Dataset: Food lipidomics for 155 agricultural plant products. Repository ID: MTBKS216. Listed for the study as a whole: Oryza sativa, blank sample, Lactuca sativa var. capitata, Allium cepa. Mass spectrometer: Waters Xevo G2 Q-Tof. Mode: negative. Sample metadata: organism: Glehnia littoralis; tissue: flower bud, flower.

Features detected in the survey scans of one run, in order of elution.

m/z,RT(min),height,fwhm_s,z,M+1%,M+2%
221.8433,12.60,4.3e2,2,-,-,-
324.7137,12.60,3.3e2,2,-,-,-
432.6333,12.61,2.2e2,2,-,-,-
255.8202,12.61,2.0e2,1,-,-,-
119.9475,12.62,3.0e2,3,-,-,-
146.9653,12.62,7.2e2,2,-,-,-
231.9351,12.62,2.7e2,2,-,-,-
760.4643,12.62,2.4e2,1,-,-,-
254.8693,12.62,2.0e2,1,-,-,-
734.4665,12.63,4.6e2,2,-,-,-
142.8849,12.63,3.9e2,3,-,-,-
142.0412,12.64,3.0e2,2,-,-,-
187.9420,12.64,2.5e2,2,-,-,-
672.4666,12.65,8.6e2,7,-,-,-
146.9680,12.65,5.9e2,2,-,-,-
299.2028,12.65,4.4e2,5,-,-,-
142.8815,12.65,4.3e2,8,-,-,-
428.6370,12.65,2.0e2,2,-,-,-
136.0525,12.66,2.5e2,2,-,-,-
698.4898,12.67,5.6e2,2,-,-,-
673.4790,12.68,7.5e2,7,1,46,-
762.4857,12.68,4.6e2,2,-,-,-
116.0287,12.70,3.5e2,1,-,-,-
780.4496,12.70,2.0e2,2,-,-,-
700.4972,12.70,4.9e2,4,-,-,-
124.0541,12.70,3.6e2,3,-,-,-
322.7176,12.71,4.1e2,3,-,-,-
673.4729,12.71,6.5e2,2,-,-,-
146.8788,12.71,5.2e2,2,-,-,-
148.0529,12.71,2.3e2,5,-,-,-
187.9399,12.71,2.0e2,2,-,-,-
698.4841,12.72,5.8e2,4,-,-,-
142.8857,12.72,3.4e2,2,-,-,-
157.9336,12.72,3.2e2,2,-,-,-
191.0228,12.72,2.8e2,3,-,-,-
116.9301,12.72,2.9e2,2,-,-,-
299.2040,12.73,3.8e2,3,-,-,-
134.0389,12.73,2.7e2,3,-,-,-
123.0578,12.73,2.4e2,2,-,-,-
669.4409,12.74,2.1e2,3,-,-,-
199.8049,12.74,2.9e2,3,-,-,-
669.4590,12.76,3.3e2,2,-,-,-
102.9304,12.76,3.2e2,1,-,-,-
755.4306,12.76,2.4e2,2,-,-,-
197.8105,12.76,4.1e2,5,-,-,-
255.8219,12.76,3.0e2,3,-,-,-
674.4778,12.76,2.6e2,3,-,-,-
109.0412,12.77,7.9e2,2,-,-,-
261.8906,12.77,4.9e2,4,-,-,-
672.4805,12.77,9.2e2,4,-,-,-
142.8796,12.77,4.3e2,4,-,-,-
162.8377,12.77,2.1e2,2,-,-,-
793.4296,12.78,2.3e2,4,-,-,-
257.8197,12.78,7.3e2,2,-,-,-
182.8397,12.79,3.0e2,2,-,-,-
102.9490,12.79,2.9e2,2,-,-,-
187.8595,12.79,4.5e2,1,-,-,-
122.0368,12.79,3.5e2,2,-,-,-
221.8453,12.79,5.5e2,3,-,-,-
700.4932,12.80,4.8e2,4,-,-,-
160.8464,12.80,3.1e2,2,-,-,-
162.8417,12.80,3.2e2,1,-,-,-
673.4749,12.81,9.2e2,7,-,-,-
142.8832,12.81,3.2e2,2,-,-,-
669.4525,12.81,3.2e2,1,1,35,-
187.9450,12.81,2.9e2,3,-,-,-
107.0258,12.82,3.5e2,2,-,-,-
696.4693,12.82,6.3e2,7,-,-,-
164.8366,12.82,2.2e2,2,-,-,-
191.0188,12.83,3.3e2,3,-,-,-
231.9314,12.83,5.5e2,3,-,-,-
148.0528,12.83,4.0e2,2,-,-,-
263.8927,12.84,4.1e2,2,-,-,-
255.8218,12.85,4.4e2,3,-,-,-
263.8885,12.85,3.9e2,1,-,-,-
257.8241,12.85,3.0e2,2,-,-,-
700.5097,12.85,3.4e2,2,-,-,-
318.7194,12.85,2.6e2,2,-,-,-
322.7153,12.86,5.2e2,7,-,-,-
136.0520,12.86,4.8e2,1,-,-,-
142.8832,12.86,2.0e2,2,-,-,-
324.7111,12.86,4.3e2,1,-,-,-
357.8790,12.87,2.8e2,2,-,-,-
187.8623,12.87,3.3e2,3,-,-,-
144.8794,12.88,5.2e2,2,-,-,-
257.8195,12.88,5.8e2,1,-,-,-
221.8435,12.88,5.6e2,2,-,-,-
189.8595,12.88,5.0e2,4,-,-,-
255.8259,12.88,2.6e2,2,-,-,-
693.4509,12.89,3.2e2,4,-,-,-
674.4938,12.89,2.1e2,4,-,-,-
142.8844,12.89,2.7e2,2,-,-,-
160.8439,12.90,5.5e2,2,-,-,-
106.0424,12.90,2.9e2,3,-,-,-
195.8137,12.90,3.9e2,4,-,-,-
700.5080,12.91,5.4e2,1,-,-,-
174.9582,12.91,3.4e2,3,-,-,-
699.4887,12.92,9.2e2,2,-,-,-
109.0394,12.92,7.1e2,8,-,-,-
136.0521,12.92,2.8e2,2,-,-,-
148.0498,12.92,2.2e2,4,-,-,-
219.8460,12.92,8.6e2,6,-,-,-
164.8376,12.92,2.4e2,4,-,-,-
162.8366,12.93,2.4e2,2,-,-,-
123.0589,12.93,4.0e2,1,-,-,-
299.8711,12.93,2.0e2,2,-,-,-
257.8225,12.93,2.3e2,2,-,-,-
187.8640,12.94,4.1e2,3,-,-,-
100.9345,12.94,8.1e2,1,-,-,-
134.0355,12.95,3.5e2,3,-,-,-
148.0541,12.95,2.5e2,2,-,-,-
696.4748,12.96,4.7e2,3,-,-,-
698.4805,12.96,5.3e2,2,-,-,-
221.8388,12.98,5.5e2,2,-,-,-
142.8826,12.98,3.2e2,3,-,-,-
144.8855,12.98,3.2e2,6,-,-,-
187.8608,12.99,4.8e2,2,-,-,-
303.9422,13.00,2.3e2,3,-,-,-
672.4773,13.01,5.0e2,3,-,-,-
320.7168,13.01,4.9e2,2,-,-,-
324.7141,13.01,4.0e2,3,-,-,-
700.5057,13.01,2.3e2,2,-,-,-
107.0264,13.01,2.0e2,1,-,-,-
121.0402,13.01,2.4e2,3,-,-,-
100.9345,13.02,3.6e2,5,-,-,-
130.9647,13.02,2.8e2,3,-,-,-
304.9091,13.03,2.2e2,4,-,-,-
671.4537,13.04,8.6e2,2,-,-,-
146.9660,13.04,5.8e2,2,-,-,-
261.8919,13.04,4.6e2,2,-,-,-
123.0540,13.04,3.1e2,3,-,-,-
158.9723,13.04,2.6e2,2,-,-,-
107.0249,13.04,2.3e2,3,-,-,-
699.4925,13.05,4.4e2,2,-,-,-
257.8191,13.05,2.2e2,3,-,-,-
174.9560,13.05,7.7e2,11,-,-,-
130.0399,13.06,3.5e2,1,-,-,-
134.8617,13.06,2.8e2,2,-,-,-
261.8935,13.06,2.9e2,1,-,-,-
671.4665,13.07,5.9e2,4,-,-,-
263.8926,13.07,2.9e2,1,-,-,-
125.8729,13.07,2.8e2,2,-,-,-
221.8427,13.07,4.2e2,1,-,-,-
695.4641,13.08,5.0e2,4,-,-,-
134.0388,13.08,2.0e2,3,-,-,-
146.9628,13.08,6.0e2,1,-,-,-
144.8822,13.08,3.4e2,3,-,-,-
148.0509,13.08,2.0e2,2,-,-,-
318.7194,13.09,4.0e2,2,-,-,-
699.5015,13.10,2.2e2,2,-,-,-
160.8429,13.11,5.4e2,5,-,-,-
164.8358,13.11,2.7e2,1,-,-,-
188.9721,13.11,2.1e2,5,-,-,-
134.8615,13.11,3.5e2,3,-,-,-
217.8501,13.11,2.6e2,2,-,-,-
146.9623,13.12,4.7e2,3,-,-,-
261.8947,13.12,3.4e2,2,-,-,-
219.8448,13.13,6.7e2,3,-,-,-
162.8400,13.13,6.4e2,4,-,-,-
697.4778,13.13,5.2e2,1,-,-,-
221.8383,13.13,3.8e2,3,-,-,-
132.8675,13.13,2.8e2,4,-,-,-
255.8233,13.13,2.7e2,2,-,-,-
320.7171,13.13,7.3e2,5,-,-,-
223.8380,13.13,4.8e2,2,-,-,-
130.9642,13.13,2.5e2,3,-,-,-
136.8612,13.13,2.4e2,2,-,-,-
698.4898,13.13,2.3e2,2,-,-,-
174.9542,13.15,7.1e2,7,-,-,-
671.4603,13.15,6.7e2,3,-,-,-
261.8891,13.16,4.3e2,3,-,-,-
107.0246,13.16,3.2e2,2,-,-,-
134.0323,13.16,2.5e2,2,-,-,-
672.4697,13.16,2.3e2,2,-,-,-
673.4821,13.19,3.2e2,3,-,-,-
146.9657,13.19,3.0e2,2,-,-,-
219.8422,13.19,7.7e2,3,-,-,-
142.8823,13.19,2.9e2,2,-,-,-
699.4990,13.19,2.4e2,2,-,-,-
322.7196,13.19,6.0e2,4,-,-,-
144.8813,13.19,3.2e2,7,-,-,-
318.7147,13.19,2.9e2,2,-,-,-
121.0439,13.20,2.1e2,2,-,-,-
255.8269,13.20,2.7e2,2,-,-,-
187.8593,13.21,3.7e2,6,-,-,-
189.8578,13.21,3.5e2,7,-,-,-
699.4869,13.21,3.4e2,3,-,-,-
141.8678,13.21,2.3e2,4,-,-,-
210.9525,13.21,5.2e2,1,-,-,-
136.8618,13.21,3.0e2,2,-,-,-
195.8104,13.21,3.5e2,2,-,-,-
671.4681,13.21,3.3e2,3,-,-,-
261.8932,13.22,2.6e2,3,-,-,-
219.8465,13.22,9.0e2,7,-,-,-
695.4792,13.23,3.4e2,3,-,-,-
162.8381,13.23,3.1e2,3,-,-,-
160.8421,13.23,6.7e2,3,-,-,-
255.8228,13.24,3.0e2,3,-,-,-
320.7133,13.24,4.6e2,4,-,-,-
142.8835,13.24,2.9e2,1,-,-,-
322.7123,13.25,5.0e2,2,-,-,-
189.8626,13.26,3.3e2,4,-,-,-
134.0373,13.26,3.0e2,2,-,-,-
146.9658,13.27,2.7e2,2,-,-,-
318.7141,13.27,2.4e2,3,-,-,-
122.0383,13.27,3.7e2,1,-,-,-
136.0452,13.27,2.2e2,2,-,-,-
134.8621,13.27,5.1e2,2,-,-,-
148.0554,13.27,2.5e2,1,-,-,-
142.8817,13.27,2.1e2,2,-,-,-
263.8869,13.27,2.1e2,3,-,-,-
144.8797,13.29,3.4e2,3,-,-,-
187.8658,13.29,2.4e2,2,-,-,-
195.8112,13.29,5.7e2,1,-,-,-
132.8678,13.30,4.9e2,2,-,-,-
695.4615,13.30,3.6e2,3,-,-,-
162.8380,13.31,5.0e2,5,-,-,-
187.8597,13.31,4.2e2,3,-,-,-
136.0504,13.31,3.7e2,1,-,-,-
320.7198,13.32,4.3e2,2,-,-,-
257.8190,13.32,3.1e2,2,-,-,-
141.8683,13.32,3.2e2,6,-,-,-
148.0525,13.33,2.7e2,2,-,-,-
699.4928,13.33,2.5e2,1,-,-,-
214.8776,13.34,2.0e2,3,-,-,-
109.0400,13.34,7.6e2,7,-,-,-
134.8663,13.34,5.2e2,3,-,-,-
206.9731,13.34,2.9e2,2,-,-,-
112.9991,13.34,2.1e2,2,-,-,-
219.8450,13.35,9.2e2,8,1,9,-
136.8624,13.35,3.5e2,7,-,-,-
100.9338,13.35,3.2e2,1,-,-,-
320.7125,13.35,5.1e2,2,-,-,-
671.4689,13.35,2.0e2,5,-,-,-
276.7404,13.36,2.5e2,5,-,-,-
255.8251,13.37,3.4e2,3,-,-,-
121.0409,13.37,2.6e2,4,-,-,-
297.8763,13.37,2.0e2,2,-,-,-
189.8623,13.37,4.5e2,2,-,-,-
160.8423,13.37,4.2e2,3,-,-,-
130.0383,13.37,2.3e2,4,-,-,-
144.8830,13.39,2.4e2,4,-,-,-
132.8662,13.39,5.4e2,4,-,-,-
180.9238,13.39,4.0e2,3,-,-,-
137.0089,13.40,2.2e2,6,-,-,-
214.8803,13.40,2.1e2,3,-,-,-
123.0558,13.41,2.1e2,3,-,-,-
180.9219,13.41,4.4e2,4,-,-,-
148.0561,13.41,4.0e2,2,-,-,-
221.8432,13.42,8.1e2,8,-,-,-
195.8108,13.42,3.4e2,2,-,-,-
206.9735,13.42,3.0e2,1,-,-,-
142.8847,13.42,2.9e2,2,-,-,-
672.4670,13.43,3.2e2,2,-,-,-
199.8052,13.44,2.1e2,2,-,-,-
134.8680,13.44,8.4e2,2,-,-,-
191.0166,13.44,2.7e2,1,-,-,-
263.8874,13.44,2.5e2,2,-,-,-
160.8439,13.44,4.2e2,3,-,-,-
109.0381,13.46,5.5e2,3,-,-,-
276.7408,13.46,2.8e2,1,-,-,-
146.9673,13.46,2.2e2,1,-,-,-
122.0335,13.46,2.0e2,3,-,-,-
144.8781,13.46,3.1e2,2,-,-,-
255.8218,13.46,2.4e2,3,-,-,-
182.8332,13.46,3.9e2,1,-,-,-
182.9195,13.46,3.2e2,5,-,-,-
136.0505,13.46,2.2e2,5,-,-,-
695.4703,13.47,3.9e2,5,-,-,-
320.7228,13.48,4.0e2,4,-,-,-
144.8843,13.48,3.9e2,3,-,-,-
278.7370,13.48,2.1e2,3,-,-,-
303.9441,13.48,2.5e2,2,-,-,-
123.0550,13.49,2.2e2,2,-,-,-
276.7408,13.49,3.6e2,3,-,-,-
162.8413,13.49,4.0e2,2,-,-,-
142.8803,13.50,6.2e2,2,-,-,-
261.8882,13.50,4.4e2,2,-,-,-
107.0235,13.50,3.0e2,3,-,-,-
174.9522,13.50,2.2e2,3,-,-,-
303.9393,13.51,3.0e2,3,-,-,-
320.7160,13.51,2.5e2,3,-,-,-
195.8141,13.52,6.3e2,2,-,-,-
322.7174,13.52,3.7e2,4,-,-,-
197.8069,13.52,5.1e2,5,-,-,-
180.9229,13.52,3.6e2,2,-,-,-
199.8034,13.53,3.9e2,2,-,-,-
324.7077,13.54,2.8e2,1,-,-,-
136.8592,13.54,2.6e2,3,-,-,-
695.4653,13.54,2.5e2,2,-,-,-
699.4963,13.54,2.0e2,4,-,-,-
182.9222,13.55,3.7e2,2,-,-,-
210.9470,13.56,3.8e2,4,-,-,-
219.8456,13.57,9.1e2,7,-,-,-
322.7186,13.57,4.6e2,5,-,-,-
214.8799,13.57,3.3e2,2,-,-,-
232.7642,13.57,3.6e2,2,-,-,-
191.0218,13.57,2.9e2,3,-,-,-
180.8399,13.58,8.2e2,6,-,-,-
130.0399,13.58,2.9e2,2,-,-,-
187.8617,13.58,2.9e2,6,-,-,-
189.8566,13.58,2.5e2,3,-,-,-
180.9246,13.59,4.3e2,3,-,-,-
243.9023,13.59,2.3e2,2,-,-,-
299.0038,13.59,2.1e2,2,-,-,-
210.9525,13.60,6.2e2,2,-,-,-
144.8825,13.60,3.8e2,7,-,-,-
276.7380,13.60,2.4e2,3,-,-,-
122.0341,13.60,2.2e2,2,-,-,-
195.8111,13.60,7.6e2,2,-,-,-
219.8486,13.60,5.8e2,2,-,-,-
255.8224,13.61,4.9e2,2,-,-,-
136.8628,13.61,3.1e2,3,-,-,-
109.0458,13.61,2.2e2,3,-,-,-
106.0421,13.61,4.0e2,1,-,-,-
134.0403,13.61,2.7e2,1,-,-,-
232.7691,13.61,2.0e2,4,-,-,-
162.8382,13.62,4.0e2,3,-,-,-
148.0529,13.62,2.6e2,3,-,-,-
142.8791,13.62,2.4e2,1,-,-,-
324.7090,13.62,2.0e2,3,-,-,-
318.7139,13.62,2.2e2,2,-,-,-
160.8411,13.63,4.8e2,4,-,-,-
182.9258,13.63,3.1e2,2,-,-,-
232.7649,13.63,2.7e2,2,-,-,-
182.9180,13.63,3.9e2,3,-,-,-
278.7419,13.63,2.7e2,2,-,-,-
221.8431,13.64,4.8e2,3,-,-,-
142.8818,13.65,3.0e2,3,-,-,-
255.8198,13.65,2.0e2,2,-,-,-
210.9525,13.66,5.0e2,3,-,-,-
324.7078,13.66,2.2e2,3,-,-,-
180.9241,13.67,4.9e2,4,-,-,-
206.9705,13.67,4.6e2,3,-,-,-
107.0259,13.67,3.0e2,2,-,-,-
341.0550,13.67,2.4e2,3,-,-,-
322.7162,13.67,8.5e2,2,-,-,-
195.8127,13.67,5.6e2,3,-,-,-
134.0360,13.68,5.9e2,2,-,-,-
199.8083,13.68,3.0e2,2,-,-,-
106.0387,13.69,6.4e2,2,-,-,-
232.7623,13.69,4.8e2,2,-,-,-
182.9210,13.69,3.7e2,14,-,-,-
146.9645,13.69,2.0e2,2,-,-,-
160.8485,13.69,2.8e2,2,-,-,-
257.8221,13.69,2.1e2,4,-,-,-
197.8088,13.70,4.8e2,6,-,-,-
162.8378,13.70,4.5e2,3,-,-,-
255.8260,13.70,4.4e2,2,-,-,-
187.8592,13.70,4.0e2,3,-,-,-
178.9769,13.70,3.5e2,4,-,-,-
276.7405,13.70,2.5e2,3,-,-,-
206.9674,13.72,3.9e2,1,-,-,-
197.8117,13.72,3.9e2,2,-,-,-
189.8575,13.72,3.2e2,2,-,-,-
136.8624,13.72,2.6e2,3,-,-,-
255.8217,13.72,3.4e2,2,-,-,-
119.0249,13.72,2.8e2,3,-,-,-
219.8441,13.73,8.8e2,6,-,-,-
210.9508,13.74,4.2e2,3,-,-,-
671.4606,13.74,2.5e2,2,-,-,-
124.0534,13.74,2.0e2,2,-,-,-
121.0402,13.75,2.3e2,2,-,-,-
278.7377,13.76,2.9e2,5,-,-,-
197.8074,13.76,9.0e2,3,-,-,-
107.0235,13.76,3.0e2,1,-,-,-
136.0537,13.77,3.2e2,1,-,-,-
320.7164,13.77,5.7e2,3,-,-,-
180.9192,13.77,4.2e2,2,-,-,-
261.8941,13.77,3.6e2,1,-,-,-
189.8604,13.77,3.3e2,1,-,-,-
144.8804,13.77,3.2e2,3,-,-,-
106.0410,13.78,2.5e2,1,-,-,-
132.8684,13.78,5.3e2,10,-,-,-
206.9699,13.78,3.2e2,2,-,-,-
141.8656,13.79,4.1e2,2,-,-,-
120.0592,13.79,2.4e2,2,-,-,-
195.8125,13.79,4.9e2,4,-,-,-
142.8833,13.80,2.8e2,8,-,-,-
160.8376,13.81,5.8e2,2,-,-,-
121.0398,13.81,3.5e2,5,-,-,-
671.4737,13.81,2.5e2,4,-,-,-
187.8570,13.81,3.2e2,2,-,-,-
180.9236,13.82,4.9e2,4,-,-,-
144.8778,13.82,4.2e2,3,-,-,-
168.8876,13.82,2.2e2,2,-,-,-
339.9128,13.82,2.2e2,3,-,-,-
320.7161,13.82,4.5e2,5,-,-,-
189.8570,13.82,4.1e2,6,-,-,-
160.8416,13.83,5.5e2,3,-,-,-
144.0561,13.83,2.0e2,2,-,-,-
210.9505,13.84,5.2e2,2,-,-,-
261.8926,13.84,3.6e2,3,-,-,-
195.8099,13.86,6.5e2,1,-,-,-
180.9202,13.86,3.2e2,4,-,-,-
206.9762,13.86,2.9e2,2,-,-,-
222.8503,13.87,2.6e2,2,-,-,-
143.8633,13.87,2.2e2,3,-,-,-
322.7098,13.87,5.9e2,2,-,-,-
199.8057,13.87,3.8e2,2,-,-,-
